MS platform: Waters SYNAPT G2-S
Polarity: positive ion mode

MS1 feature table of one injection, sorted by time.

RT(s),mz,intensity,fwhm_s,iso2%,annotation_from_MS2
374,565.260,3.8e4,12,-,
374,402.284,2.1e4,20,-,
374,273.110,1.7e4,25,-,
374,332.183,1.3e4,20,-,
374,115.054,1.2e4,17,-,
374,486.172,8.8e3,29,-,
374,131.086,7.3e3,29,-,
374,217.159,7.3e3,17,-,
374,507.256,6.8e3,17,-,
374,163.075,6.1e3,41,-,
374,117.070,5.5e3,20,-,
374,489.247,4.7e3,25,-,
374,471.220,4.4e3,34,-,
374,291.119,4.0e3,29,-,
374,478.173,3.1e3,24,-,
377,300.217,1.3e6,20,-,C16H30NO4+
377,457.203,1.1e5,12,-,
377,241.144,4.4e4,17,-,
377,223.169,1.3e4,12,-,
377,139.112,1.1e4,16,-,
377,151.112,9.4e3,29,-,
377,455.224,8.2e3,16,-,
377,205.159,8.0e3,12,-,
377,263.126,7.8e3,25,-,
377,318.210,7.6e3,17,-,
377,322.200,6.5e3,34,-,
377,161.096,6.1e3,20,-,
377,281.173,5.1e3,34,-,
377,449.177,4.4e3,33,-,
377,187.148,4.3e3,16,-,
377,105.070,3.7e3,34,-,
377,219.138,3.3e3,16,-,
377,381.190,3.2e3,16,-,
382,329.211,4.6e4,20,-,
382,411.162,3.6e4,17,-,
382,274.144,2.1e4,25,-,
382,409.146,1.4e4,17,-,
382,398.253,1.3e4,29,-,
382,490.263,1.0e4,17,-,
382,235.131,1.0e4,17,-,
382,133.101,8.4e3,24,-,
382,296.126,7.9e3,34,-,
382,195.138,5.0e3,17,-,
382,317.211,4.6e3,24,-,
382,109.101,3.8e3,17,-,
382,229.125,3.6e3,13,-,
382,427.133,3.4e3,29,-,
382,177.128,3.3e3,41,-,
382,297.167,3.2e3,41,-,
382,149.133,3.0e3,20,-,
386,310.202,3.8e6,13,-,
386,251.128,8.3e4,29,-,
386,365.120,6.4e4,17,-,
386,358.259,3.5e4,17,-,
386,412.284,2.9e4,22,-,
386,121.101,2.4e4,17,-,
386,271.205,1.8e4,17,-,
386,253.195,1.8e4,17,-,
386,149.096,1.7e4,24,-,
386,505.239,1.2e4,17,-,
386,189.090,6.6e3,22,-,
386,285.183,6.6e3,20,-,
386,167.107,5.6e3,25,-,
386,233.116,3.4e3,20,-,
386,159.117,3.1e3,75,-,
391,476.190,1.3e4,32,-,
391,333.242,4.2e3,17,-,
391,327.144,3.5e3,25,-,
391,201.055,3.5e3,22,-,
394,326.196,3.8e5,17,-,
394,336.217,1.3e5,17,-,
394,367.136,1.1e5,17,-,
394,287.201,8.2e4,33,-,
394,413.178,4.5e4,17,-,
394,430.294,3.6e4,29,-,
394,503.224,2.8e4,33,-,
394,199.022,2.4e4,20,-,
394,435.198,1.2e4,25,-,
394,353.157,1.2e4,20,-,
394,293.136,9.1e3,17,-,
394,191.106,7.8e3,17,-,
394,269.190,7.5e3,22,-,
394,549.265,6.1e3,29,-,
394,529.261,6.1e3,25,-,
394,354.228,5.1e3,25,-,
394,389.118,5.1e3,17,-,
394,201.164,5.0e3,46,-,
394,481.205,4.4e3,20,-,
394,349.199,4.3e3,17,-,
394,145.102,3.6e3,71,-,
394,247.169,3.2e3,37,-,
394,172.976,3.1e3,37,-,
394,427.194,3.1e3,17,-,
394,335.188,3.0e3,25,-,
399,135.117,4.2e4,16,-,
399,302.175,1.6e4,17,-,
399,177.091,6.9e3,24,-,
399,107.086,6.7e3,16,-,
399,400.269,6.7e3,12,-,
399,391.208,4.3e3,16,-,
399,265.141,4.0e3,16,-,
399,237.185,3.4e3,12,-,
399,245.153,3.3e3,34,-,
403,356.243,3.7e4,17,-,
403,448.305,2.3e4,29,-,
403,451.193,2.2e4,20,-,
403,253.143,1.1e4,29,-,
403,439.193,9.0e3,24,-,
403,275.163,5.1e3,16,-,
403,217.032,4.0e3,37,-,
406,314.233,6.8e5,12,-,
406,295.152,1.9e4,16,-,
406,204.087,1.7e4,16,-,
406,344.243,1.4e4,20,-,
406,535.250,9.6e3,20,-,
406,411.162,8.2e3,16,-,
406,301.216,6.0e3,16,-,
406,279.158,5.1e3,20,-,
406,189.164,3.1e3,32,-,
406,437.178,3.1e3,37,-,
406,360.218,3.0e3,17,-,
406,151.076,2.9e3,29,-,
411,255.160,2.5e4,12,-,
411,391.136,1.4e4,17,-,
411,589.297,1.3e4,32,-,
411,277.141,8.1e3,17,-,
411,149.096,7.9e3,17,-,
411,326.232,7.0e3,17,-,
411,235.169,4.3e3,20,-,
411,355.173,4.2e3,20,-,
411,490.207,4.1e3,32,-,
411,483.219,2.9e3,32,-,
415,358.259,1.1e5,17,-,
415,412.284,6.8e4,12,-,
415,357.279,5.9e4,17,-,
415,355.263,4.6e4,17,-,
415,591.312,3.1e4,17,-,
415,337.252,1.7e4,17,-,
415,373.273,1.4e4,17,-,
415,237.149,1.3e4,17,-,
415,435.199,9.2e3,22,-,
415,219.174,8.9e3,29,-,
415,319.190,7.1e3,17,-,
415,319.242,5.2e3,17,-,
415,147.117,4.0e3,53,-,
415,215.105,3.5e3,25,-,
415,519.219,3.4e3,17,-,
420,257.157,2.4e4,17,-,
420,179.143,2.1e4,17,-,
420,137.133,1.7e4,22,-,
420,161.133,1.7e4,17,-,
420,317.252,1.6e4,17,-,
420,382.259,1.2e4,17,-,
420,535.286,1.1e4,22,-,
420,432.310,1.1e4,25,-,
420,648.332,9.6e3,29,-,
420,415.193,7.8e3,25,-,
420,257.227,7.3e3,17,-,
420,317.175,4.8e3,29,-,
420,119.086,4.0e3,66,-,
423,209.118,3.0e5,12,-,
423,369.151,2.7e4,20,-,
423,251.128,2.2e4,12,-,
423,261.110,1.2e4,17,-,
423,441.209,1.1e4,20,-,
423,485.234,9.4e3,29,-,
423,223.133,8.6e3,25,-,
423,511.250,5.0e3,20,-,
423,651.369,4.2e3,25,-,
423,533.234,3.5e3,20,-,
428,437.214,2.7e4,15,-,
428,255.211,2.5e4,15,-,
428,340.248,1.5e4,15,-,
428,393.151,1.3e4,15,-,
428,489.245,1.3e4,24,-,
428,413.177,1.0e4,12,-,
428,273.221,7.6e3,24,-,
428,609.361,4.9e3,15,-,
428,631.344,4.5e3,15,-,
428,251.164,3.3e3,20,-,
432,328.248,5.5e4,12,-,
432,330.263,8.9e3,12,-,
432,163.148,4.2e3,20,-,
432,344.189,3.6e3,24,-,
435,414.300,1.3e5,15,-,
435,384.274,3.7e4,24,-,
435,432.310,2.8e4,28,-,
435,339.268,5.6e3,15,-,
440,448.305,2.3e5,28,-,C26H42NO5+
440,470.287,9.2e4,25,-,
440,430.294,1.8e4,13,-,
440,446.289,1.6e4,20,-,
440,355.263,1.6e4,17,-,C24H35O2+
440,468.271,7.3e3,28,-,
440,257.227,6.8e3,17,-,
440,373.273,6.3e3,24,-,
440,491.261,5.7e3,42,-,
443,513.266,2.1e4,17,-,
443,342.264,2.0e4,13,-,
443,591.312,8.6e3,17,-,
